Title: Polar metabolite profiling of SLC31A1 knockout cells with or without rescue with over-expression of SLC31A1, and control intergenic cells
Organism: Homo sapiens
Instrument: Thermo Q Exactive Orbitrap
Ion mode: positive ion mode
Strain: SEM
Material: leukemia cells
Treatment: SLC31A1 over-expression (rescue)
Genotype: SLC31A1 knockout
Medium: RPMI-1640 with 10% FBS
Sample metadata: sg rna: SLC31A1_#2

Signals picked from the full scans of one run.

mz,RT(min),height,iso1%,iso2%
239.086,6.25,2.2e6,-,-
201.135,6.25,3.3e5,-,-
255.060,6.25,2.3e5,-,-
338.342,6.27,2.2e5,-,-
182.092,6.30,1.1e6,-,-
183.076,6.30,7.4e5,-,-
146.060,6.30,7.0e5,-,-
157.072,6.30,5.9e5,-,-
159.069,6.30,5.4e5,-,-
159.091,6.30,4.8e5,-,-
228.098,6.30,4.6e5,-,-
144.081,6.30,3.5e5,-,-
139.050,6.30,3.0e5,-,-
150.051,6.30,2.3e5,-,-
197.056,6.30,1.6e5,-,-
109.063,6.33,2.4e6,-,-
151.062,6.33,2.2e6,8,6
145.072,6.33,1.8e6,-,-
311.119,6.33,7.6e5,-,-
140.044,6.33,6.4e5,-,-
134.035,6.33,5.7e5,-,-
107.065,6.33,4.8e5,-,-
118.065,6.33,4.4e5,-,-
162.112,6.33,3.6e5,-,-
151.058,6.33,3.3e5,-,-
156.079,6.33,2.8e5,-,-
132.081,6.33,2.6e5,-,-
116.045,6.33,2.5e5,-,-
270.120,6.33,2.3e5,-,-
85.076,6.33,2.1e5,-,-
204.106,6.33,1.9e5,-,-
111.059,6.33,1.8e5,-,-
563.027,6.33,1.7e5,-,-
159.129,6.33,1.7e5,-,-
208.170,6.33,1.6e5,-,-
152.054,6.35,1.9e6,6,-
155.045,6.35,2.4e5,-,-
225.123,6.35,2.2e5,-,-
163.082,6.35,2.0e5,-,-
151.055,6.35,1.9e5,-,-
